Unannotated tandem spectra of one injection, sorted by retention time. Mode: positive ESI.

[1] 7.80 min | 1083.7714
<peak_mz>161.122 169.104 197.972 200.957 211.092 213.108 226.945 270.133 299.126 309.014 329.283 336.933 362.937 455.234 493.373 537.825 549.394 587.361 589.416 619.454 640.341 1030.501 1079.698 1079.776 1080.664 1081.739 1081.857 1083.773</peak_mz>
<rel_int>20 20 20 19 29 18 34 18 19 18 19 28 30 19 27 24 21 18 33 27 20 20 27 20 24 33 20 1000</rel_int>

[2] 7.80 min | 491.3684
<peak_mz>121.062 123.077 127.073 129.078 130.077 135.080 156.002 159.113 171.054 171.075 177.120 233.116 235.131 236.083 236.133 237.140 249.068 249.143 285.305 292.885 301.728 357.161 363.290 379.252 430.337 433.304 488.816 491.364</peak_mz>
<rel_int>127 116 141 147 124 127 127 141 136 121 141 127 1000 136 398 124 136 147 130 116 119 130 121 130 119 133 121 777</rel_int>

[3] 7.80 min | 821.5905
<peak_mz>208.101 213.102 266.115 271.173 281.933 335.181 351.170 393.203 417.281 418.298 421.252 489.334 499.254 505.337 535.434 549.369 561.408 563.540 791.562 809.274 817.501 817.580 818.526 818.559 819.473 819.581 819.757 821.591</peak_mz>
<rel_int>53 60 51 53 72 48 69 48 51 52 48 61 50 56 49 66 51 52 53 53 70 53 56 74 80 455 53 1000</rel_int>

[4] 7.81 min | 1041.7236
<peak_mz>56.052 213.116 226.950 232.992 235.136 260.134 433.929 455.248 473.251 498.887 519.402 529.300 533.381 534.386 545.387 557.382 573.407 577.391 577.440 583.435 673.467 1021.717 1027.904 1037.717 1038.666 1039.615 1039.702 1041.719</peak_mz>
<rel_int>77 77 145 84 98 74 82 103 88 74 113 88 84 106 87 75 98 138 102 75 74 74 74 75 75 172 154 1000</rel_int>

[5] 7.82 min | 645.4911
<peak_mz>120.084 135.082 147.119 165.089 188.140 201.172 220.073 252.261 257.119 276.124 317.173 318.172 328.861 348.216 363.219 373.274 391.250 437.221 442.723 458.139 505.353 509.233 529.333 631.018 635.657 643.295 643.455 645.491</peak_mz>
<rel_int>10 7 8 7 7 7 7 7 9 8 30 8 8 10 8 9 8 7 8 9 7 7 10 8 8 8 16 1000</rel_int>

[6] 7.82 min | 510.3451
<peak_mz>76.946 109.033 123.115 131.081 150.903 156.980 211.142 269.963 280.273 301.914 303.167 327.291 336.974 366.870 421.800 441.336 466.958 467.349 468.350 469.302 469.350 469.388 472.893 480.400 507.352 507.388 508.352 510.343</peak_mz>
<rel_int>29 26 28 24 23 31 23 26 23 26 23 23 27 29 25 31 33 448 121 25 41 50 24 25 28 70 41 1000</rel_int>

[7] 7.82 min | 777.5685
<peak_mz>285.200 313.236 329.229 355.240 357.262 358.267 363.227 373.255 399.266 401.289 402.319 417.284 418.296 443.287 445.308 446.312 461.308 489.335 490.343 491.342 517.277 519.280 533.350 708.313 759.478 774.508 775.533 777.568</peak_mz>
<rel_int>19 25 65 18 44 27 18 63 22 33 30 73 28 34 48 23 55 59 23 20 19 19 19 18 20 20 79 1000</rel_int>

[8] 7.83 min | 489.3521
<peak_mz>127.945 135.121 215.005 233.115 234.119 235.128 251.120 379.253 409.327</peak_mz>
<rel_int>20 22 21 1000 170 108 23 31 21</rel_int>

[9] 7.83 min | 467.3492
<peak_mz>107.086 148.124 176.985 181.035 184.981 188.001 213.099 221.130 226.952 233.205 247.073 251.125 340.132 343.289 355.274 403.327 412.193 423.317 424.328 455.169 458.748 465.252 465.346 467.350</peak_mz>
<rel_int>76 76 62 78 35 67 58 62 76 46 51 65 62 42 63 37 76 60 35 53 48 53 92 1000</rel_int>

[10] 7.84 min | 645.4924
<peak_mz>92.872 113.099 123.098 184.081 189.099 226.977 237.771 253.118 285.129 301.170 302.163 317.126 317.173 347.216 348.223 381.259 418.211 491.332 561.422 617.451 617.985 627.528 642.445 642.453 642.677 643.065 643.474 645.492</peak_mz>
<rel_int>33 34 31 31 29 30 31 30 28 28 28 31 132 38 29 36 41 32 30 29 29 38 28 34 32 39 35 1000</rel_int>

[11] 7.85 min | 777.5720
<peak_mz>212.126 256.168 301.236 313.236 329.232 357.234 357.273 401.284 407.195 417.285 443.313 445.320 471.336 477.357 487.327 518.282 519.344 549.356 575.411 591.410 601.472 748.015 762.266 762.559 773.519 774.398 775.554 777.569</peak_mz>
<rel_int>37 36 35 36 51 36 38 44 36 74 39 46 42 49 46 39 42 44 36 48 47 36 36 40 53 48 345 1000</rel_int>

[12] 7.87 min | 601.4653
<peak_mz>119.087 157.102 229.085 243.120 279.020 289.141 294.144 307.163 317.172 319.120 321.157 335.185 338.162 345.153 346.218 347.189 388.072 409.075 429.279 472.899 502.316 530.342 533.396 563.949 587.393 597.911 599.434 601.465</peak_mz>
<rel_int>11 11 10 10 10 11 10 12 14 10 10 12 12 10 13 17 10 11 11 11 10 11 16 10 19 10 56 1000</rel_int>

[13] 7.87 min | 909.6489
<peak_mz>129.990 158.966 203.135 207.148 215.102 233.113 267.103 280.324 307.177 327.231 333.149 358.314 435.366 447.284 447.347 489.354 490.368 624.840 650.433 740.441 765.497 905.359 905.666 906.496 906.625 907.536 907.621 909.649</peak_mz>
<rel_int>54 58 47 35 38 37 34 32 33 35 33 33 34 32 35 46 32 32 32 33 40 33 33 33 42 51 76 1000</rel_int>

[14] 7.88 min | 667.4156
<peak_mz>106.076 153.874 189.014 203.054 226.148 267.163 313.275 315.288 330.288 342.241 352.178 353.226 371.184 385.245 479.345 537.436 599.429 600.432 601.440 621.409 621.458 622.409 625.412 663.426 664.316 664.476 664.540 665.488</peak_mz>
<rel_int>69 66 64 115 77 75 90 66 66 77 66 91 67 68 80 77 1000 494 160 141 90 109 69 86 69 140 67 165</rel_int>

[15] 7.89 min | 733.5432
<peak_mz>142.893 243.117 250.116 285.204 291.153 329.227 357.262 373.256 374.263 383.268 399.263 401.284 402.306 407.290 417.286 427.297 445.315 446.319 461.308 489.334 599.425 617.430 676.802 716.439 730.487 731.471 731.522 733.543</peak_mz>
<rel_int>15 26 22 19 18 66 27 46 18 29 19 58 22 15 35 27 42 20 42 38 57 17 15 18 36 86 162 1000</rel_int>

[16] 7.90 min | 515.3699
<peak_mz>109.022 128.064 135.117 140.860 145.105 156.912 166.054 175.033 181.112 232.777 233.115 234.115 235.125 247.130 261.148 262.154 305.255 346.280 361.297 372.759 379.299 382.314 428.434 459.370 466.996 513.414 513.536 513.586</peak_mz>
<rel_int>89 89 106 106 104 104 85 111 89 104 558 162 96 115 1000 96 106 78 78 111 144 141 85 99 87 219 104 87</rel_int>

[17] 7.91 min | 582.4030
<peak_mz>111.913 121.906 150.947 157.092 165.084 216.079 221.080 227.987 233.118 263.165 283.144 295.188 305.224 331.154 387.291 397.319 471.174 474.278 485.350 512.302 515.379 516.368 521.588 545.852 579.394 579.422 580.420 582.402</peak_mz>
<rel_int>17 16 19 15 19 17 19 17 27 16 16 16 16 19 19 20 15 17 17 20 16 15 18 16 33 44 31 1000</rel_int>

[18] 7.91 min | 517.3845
<peak_mz>67.897 95.048 121.095 145.099 161.133 163.115 207.187 211.104 221.116 233.115 234.115 261.145 262.147 268.837 291.129 292.855 305.092 311.924 319.215 362.280 379.280 379.307 381.098 450.210 504.219 515.369 515.403 517.379</peak_mz>
<rel_int>69 63 76 73 86 57 70 79 55 351 73 1000 201 58 74 63 57 61 77 61 58 67 74 63 64 69 80 537</rel_int>

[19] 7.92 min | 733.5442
<peak_mz>178.101 184.077 233.071 249.103 267.153 300.187 329.235 356.268 372.214 419.243 461.309 462.309 463.286 475.288 478.362 489.339 490.338 492.416 533.362 599.432 600.439 620.452 647.392 729.737 730.481 731.459 731.522 733.541</peak_mz>
<rel_int>44 77 67 58 61 53 57 45 53 52 53 51 47 59 46 45 57 45 80 92 45 62 44 50 46 84 350 1000</rel_int>

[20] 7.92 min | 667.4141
<peak_mz>146.026 157.099 160.122 235.052 239.088 255.079 255.102 259.094 283.169 313.136 343.186 353.137 353.227 391.242 415.212 516.876 563.364 584.368 599.427 600.428 600.524 601.387 621.406 631.928 646.426 663.922 664.470 665.462</peak_mz>
<rel_int>112 119 110 114 112 110 102 102 112 104 106 138 178 104 146 112 157 131 1000 769 108 108 379 112 104 114 244 313</rel_int>

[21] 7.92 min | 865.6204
<peak_mz>211.049 226.953 233.071 233.114 283.184 312.299 313.288 323.099 325.000 357.301 365.185 395.231 432.506 438.278 474.313 476.259 520.413 523.355 613.400 798.547 839.721 862.601 862.701 863.475 863.558 863.612 864.062 865.625</peak_mz>
<rel_int>99 191 132 101 107 124 101 114 108 112 108 114 103 101 108 108 146 124 101 105 118 225 105 187 304 355 110 1000</rel_int>

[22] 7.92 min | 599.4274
<peak_mz>100.999 119.090 162.025 163.133 173.134 233.071 233.116 253.143 260.202 270.208 277.143 287.096 303.288 317.165 321.168 325.283 345.167 345.198 369.316 374.281 379.295 390.271 391.278 473.715 534.368 595.424 597.428 599.433</peak_mz>
<rel_int>377 640 482 447 404 386 412 421 421 421 395 421 456 421 386 386 395 412 404 395 482 412 404 395 412 386 754 1000</rel_int>

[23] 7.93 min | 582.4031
<peak_mz>173.113 175.157 179.161 226.954 233.127 239.149 301.147 310.840 319.247 369.733 382.295 426.137 443.303 458.825 514.434 517.381 518.369 579.422 580.379 580.417 580.453 580.504 580.513 582.403</peak_mz>
<rel_int>6 7 6 9 7 6 7 6 6 7 6 6 6 6 6 7 6 19 7 12 9 6 6 1000</rel_int>

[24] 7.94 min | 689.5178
<peak_mz>251.201 285.199 289.146 329.227 347.178 357.265 361.242 372.249 373.256 374.258 375.255 399.279 401.291 402.281 407.230 417.278 419.253 419.283 427.294 433.224 445.308 447.325 471.318 533.373 619.455 686.447 687.501 689.517</peak_mz>
<rel_int>18 23 17 95 26 62 22 18 47 26 17 25 67 19 20 69 20 20 21 34 40 19 37 22 18 20 271 1000</rel_int>

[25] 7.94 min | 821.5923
<peak_mz>189.047 226.951 267.151 275.213 323.153 393.198 393.235 424.128 447.262 454.847 474.326 477.354 536.324 555.231 567.291 577.386 582.904 621.290 640.504 691.447 692.455 780.156 789.091 817.557 817.598 818.551 819.554 821.598</peak_mz>
<rel_int>57 100 91 60 52 52 67 53 67 49 49 64 53 57 54 71 51 50 51 63 52 58 50 97 73 51 129 1000</rel_int>

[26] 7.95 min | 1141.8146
<peak_mz>173.100 226.961 243.092 265.969 277.140 317.174 331.217 345.201 349.150 357.267 362.936 365.198 387.182 405.198 419.236 451.278 499.264 508.937 514.334 533.363 589.401 590.420 600.428 633.483 651.475 793.392 935.849 1141.819</peak_mz>
<rel_int>23 31 27 47 27 25 24 23 26 25 26 26 24 24 31 28 26 24 26 27 30 32 25 28 54 24 24 1000</rel_int>

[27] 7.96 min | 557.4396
<peak_mz>94.885 147.119 161.060 235.127 256.158 275.170 276.111 299.929 302.051 317.169 318.203 319.185 348.865 376.320 377.451 391.314 400.286 401.313 409.244 433.964 443.293 457.353 473.076 484.073 511.615 547.774 555.394 557.441</peak_mz>
<rel_int>10 8 8 13 8 8 8 12 9 49 9 9 13 9 10 9 9 10 10 9 10 9 9 10 9 10 10 1000</rel_int>

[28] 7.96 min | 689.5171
<peak_mz>191.086 255.115 317.177 329.232 333.169 357.263 373.262 399.270 401.291 402.294 417.285 418.282 433.214 435.231 445.311 446.316 449.326 461.309 489.336 490.343 529.385 533.362 551.388 672.680 673.462 687.498 687.981 689.516</peak_mz>
<rel_int>21 28 22 25 28 32 44 33 39 26 80 44 30 42 60 29 27 24 55 26 29 22 27 23 24 261 26 1000</rel_int>

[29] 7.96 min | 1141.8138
<peak_mz>106.074 158.959 169.099 226.951 265.999 271.118 305.099 335.206 362.924 423.334 456.188 464.306 501.331 503.341 507.879 547.409 563.396 577.388 617.436 619.448 631.402 633.421 633.452 647.312 696.011 1069.858 1139.802 1141.817</peak_mz>
<rel_int>25 21 21 51 22 20 20 22 31 22 20 21 22 28 20 22 23 21 32 26 26 27 22 20 21 28 21 1000</rel_int>

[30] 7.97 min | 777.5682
<peak_mz>162.991 172.045 209.113 219.072 253.144 271.151 351.177 365.185 367.155 385.149 517.284 519.280 519.298 535.374 641.411 647.466 718.503 724.489 747.910 749.031 751.493 762.512 773.526 773.976 774.518 775.440 775.531 777.568</peak_mz>
<rel_int>66 77 86 65 64 68 78 65 65 78 78 96 98 68 65 73 71 67 78 67 70 83 189 66 98 90 223 1000</rel_int>

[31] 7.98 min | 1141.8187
<peak_mz>78.070 89.861 155.147 158.961 226.961 226.986 233.111 275.128 286.326 372.983 377.212 448.340 477.377 501.902 520.288 533.378 537.934 563.428 605.909 619.407 632.428 633.420 680.326 687.466 787.530 989.681 1139.708 1141.818</peak_mz>
<rel_int>25 30 24 30 22 24 27 24 24 25 22 27 22 24 22 44 22 22 23 33 23 40 22 22 22 24 27 1000</rel_int>

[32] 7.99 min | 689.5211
<peak_mz>176.146 179.072 216.946 233.076 267.123 333.164 343.220 347.179 361.216 363.186 403.208 419.238 431.205 431.258 432.197 432.228 433.220 434.222 461.309 533.375 619.460 641.478 663.522 667.793 672.460 686.382 687.493 689.517</peak_mz>
<rel_int>20 46 20 31 27 27 18 24 20 18 22 27 34 23 19 28 25 23 27 21 25 18 18 18 18 21 121 1000</rel_int>

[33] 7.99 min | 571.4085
<peak_mz>109.106 173.152 176.146 193.143 209.120 214.160 231.195 247.180 275.217 291.161 293.156 315.165 316.165 317.176 369.160 369.265 393.311 429.287 445.313 485.340 487.339 503.340 532.919 551.374 568.396 568.890 569.387 569.874</peak_mz>
<rel_int>197 230 197 163 163 370 407 177 170 190 180 430 257 353 190 220 200 423 167 247 167 277 240 167 1000 870 467 280</rel_int>

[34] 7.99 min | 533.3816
<peak_mz>105.071 123.091 133.061 163.075 209.113 249.109 252.799 259.091 266.278 273.141 327.281 331.174 346.281 349.274 357.152 418.224 437.252 461.353 471.184 485.344 498.331 500.321 502.341 515.374 530.360 531.358 531.449 533.381</peak_mz>
<rel_int>31 22 19 20 22 29 24 20 21 20 20 21 22 20 25 20 20 20 21 21 21 23 20 36 22 47 23 1000</rel_int>

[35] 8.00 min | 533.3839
<peak_mz>134.095 147.059 158.968 225.043 245.078 248.085 249.107 249.151 257.912 267.127 273.153 275.125 277.141 296.804 303.297 375.446 406.017 475.351 475.384 477.761 486.372 493.362 517.341 517.375 522.637 527.974 531.375 533.383</peak_mz>
<rel_int>18 14 22 14 13 18 31 15 13 15 14 17 28 18 18 19 14 13 15 14 13 31 20 15 14 19 49 1000</rel_int>

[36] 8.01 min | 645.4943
<peak_mz>208.174 235.053 260.172 285.198 313.234 315.163 317.178 329.234 330.232 339.250 347.215 357.262 373.257 374.257 383.278 388.207 391.212 399.273 401.292 401.341 402.294 443.314 462.305 490.405 526.714 527.412 643.477 645.493</peak_mz>
<rel_int>20 17 12 25 44 15 12 51 22 14 26 49 75 26 13 16 15 19 64 13 12 14 13 14 13 12 265 1000</rel_int>

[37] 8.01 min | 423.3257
<peak_mz>105.067 109.104 137.068 143.086 202.085 292.096 297.284 303.166 353.304 377.205 381.718 405.377 418.322 419.433 421.166 421.241 423.324</peak_mz>
<rel_int>104 120 151 81 86 88 68 57 127 62 65 104 57 75 88 75 1000</rel_int>

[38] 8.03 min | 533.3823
<peak_mz>109.070 166.075 181.062 188.850 191.109 200.198 209.076 218.119 219.097 224.074 237.761 249.111 249.261 259.162 261.276 274.805 277.147 278.144 363.091 369.313 386.258 420.312 453.331 497.661 498.966 502.459 531.365 533.383</peak_mz>
<rel_int>18 22 15 16 15 14 15 14 32 17 16 57 15 16 16 15 25 16 16 16 23 18 20 19 16 15 44 1000</rel_int>

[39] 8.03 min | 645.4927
<peak_mz>56.904 165.062 225.108 315.161 329.232 330.226 347.231 349.203 357.269 363.215 373.258 374.272 391.237 401.284 417.243 417.281 418.289 443.295 445.310 445.353 446.314 485.146 489.334 544.656 623.420 643.467 643.581 645.492</peak_mz>
<rel_int>16 19 27 20 39 18 22 16 25 32 30 16 17 64 16 47 25 29 43 30 23 17 18 16 17 159 21 1000</rel_int>

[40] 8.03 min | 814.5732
<peak_mz>153.191 161.057 193.124 199.101 226.949 249.148 259.139 307.201 315.175 349.731 423.179 489.782 513.303 571.381 634.857 777.561 782.415 786.512 786.569 806.741 810.762 811.554 811.910 812.544 812.619 812.652 812.747 814.573</peak_mz>
<rel_int>35 35 37 43 40 33 38 33 33 49 34 41 45 34 37 34 42 38 36 38 37 76 49 125 42 74 37 1000</rel_int>

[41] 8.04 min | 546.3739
<peak_mz>128.853 135.110 172.988 177.126 189.083 204.063 214.158 227.100 235.135 245.146 249.104 260.909 261.148 262.152 289.191 291.182 303.716 477.349 487.339 496.322 501.370 528.045 532.414 542.950 543.400 543.807 544.407 546.377</peak_mz>
<rel_int>84 89 103 82 82 79 82 82 82 76 76 99 185 145 79 96 77 299 118 84 77 113 82 101 252 79 198 1000</rel_int>

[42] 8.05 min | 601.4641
<peak_mz>153.102 158.969 161.098 170.081 195.098 205.077 263.162 278.114 285.276 321.157 321.211 329.239 345.201 347.195 349.265 362.053 392.309 393.267 399.276 448.141 454.092 471.333 518.313 533.381 534.377 550.718 599.449 601.461</peak_mz>
<rel_int>28 27 25 22 23 23 25 27 22 24 22 28 39 24 23 23 22 23 25 24 25 33 22 65 32 23 477 1000</rel_int>

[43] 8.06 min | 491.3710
<peak_mz>111.092 124.828 145.102 153.090 172.872 173.131 191.105 203.911 209.118 235.122 235.149 245.005 249.260 249.806 257.786 325.150 340.351 352.050 407.258 412.290 421.939 423.272 465.266 471.346 489.306 489.352 489.750 491.368</peak_mz>
<rel_int>105 85 72 112 77 110 80 122 95 167 72 112 125 97 77 85 100 85 95 122 87 102 87 87 85 202 75 1000</rel_int>

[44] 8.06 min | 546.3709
<peak_mz>161.090 177.062 235.125 251.122 261.109 271.134 272.991 292.016 307.193 310.920 315.167 316.147 335.206 359.145 425.152 431.361 473.953 477.349 478.401 487.328 496.803 504.353 531.380 532.160 543.416 544.362 544.411 546.379</peak_mz>
<rel_int>277 321 264 283 270 333 340 264 277 327 277 264 403 289 264 321 296 616 270 283 296 308 302 302 629 415 629 1000</rel_int>

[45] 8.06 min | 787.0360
<peak_mz>119.991 130.863 184.075 195.015 199.130 211.061 217.086 226.950 285.084 362.923 365.131 366.124 430.924 433.218 454.965 461.277 463.342 470.376 533.379 696.198 717.440 719.488 740.991 772.996 783.535 784.542 785.508 787.036</peak_mz>
<rel_int>97 92 106 125 95 92 97 151 99 97 225 93 146 95 97 92 97 97 102 99 102 118 95 167 169 266 356 1000</rel_int>

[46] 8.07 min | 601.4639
<peak_mz>107.090 130.054 152.930 226.954 241.176 285.207 286.209 311.228 317.976 319.154 321.167 329.234 330.226 333.094 339.254 345.202 357.259 358.263 373.274 374.255 417.285 446.329 486.272 533.380 536.389 587.450 599.452 601.465</peak_mz>
<rel_int>22 18 18 26 33 88 26 23 19 25 18 69 22 22 22 38 119 29 20 22 55 22 18 31 18 28 283 1000</rel_int>

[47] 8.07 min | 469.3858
<peak_mz>107.890 108.873 123.044 129.988 135.061 146.986 148.085 164.179 175.173 219.885 243.176 265.960 293.176 331.268 365.132 376.250 393.117 400.095 411.302 425.327 428.678 430.768 445.221 466.365 466.735 467.371 467.805 469.386</peak_mz>
<rel_int>18 23 20 24 21 18 18 22 22 19 25 23 21 20 17 17 15 16 20 15 26 23 16 16 21 20 18 1000</rel_int>

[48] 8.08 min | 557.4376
<peak_mz>159.117 184.881 207.107 217.086 227.147 273.103 281.350 301.142 302.140 302.964 303.164 308.946 318.175 329.190 367.000 382.785 475.839 477.364 477.424 489.342 492.355 501.304 524.356 524.868 554.328 554.862 555.409 557.436</peak_mz>
<rel_int>35 37 33 37 31 40 33 60 56 41 30 31 33 30 33 40 35 34 35 31 35 33 34 88 43 34 56 1000</rel_int>

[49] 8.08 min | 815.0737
<peak_mz>215.067 215.116 217.166 226.950 263.119 307.150 367.980 477.365 501.358 533.367 613.450 617.915 719.493 747.285 747.510 785.010 786.540 789.103 793.163 793.498 811.516 811.563 812.503 812.534 812.541 812.587 813.544 815.074</peak_mz>
<rel_int>31 31 37 41 30 41 31 35 37 34 31 37 33 34 30 31 32 36 31 31 76 42 38 38 34 66 106 1000</rel_int>

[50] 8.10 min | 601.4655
<peak_mz>121.061 207.105 213.172 239.152 269.206 311.209 313.239 313.820 314.814 317.179 327.227 329.230 333.176 345.201 349.206 355.245 357.268 365.137 371.236 373.254 401.286 402.300 427.361 441.314 492.911 547.248 599.447 601.464</peak_mz>
<rel_int>35 35 36 34 34 63 39 35 42 48 35 107 48 85 38 54 107 38 50 90 108 79 43 37 36 39 63 1000</rel_int>

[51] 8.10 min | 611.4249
<peak_mz>125.058 147.037 245.090 257.225 265.140 268.157 283.198 285.004 292.244 296.991 309.208 327.083 401.297 411.360 430.004 443.293 444.296 455.118 577.387 607.448 608.456 608.757 609.091 609.260 609.319 609.422 609.839 611.425</peak_mz>
<rel_int>17 18 21 23 18 20 21 17 17 19 19 18 30 46 17 31 26 18 19 24 61 120 55 22 25 71 22 1000</rel_int>

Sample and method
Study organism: Homo sapiens
Instrument: maXis
Study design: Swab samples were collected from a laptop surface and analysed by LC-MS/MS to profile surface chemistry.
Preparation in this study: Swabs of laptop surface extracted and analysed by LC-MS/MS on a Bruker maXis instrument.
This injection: setting: laptop surface; material: laptop surface swab
Study: laptop v3
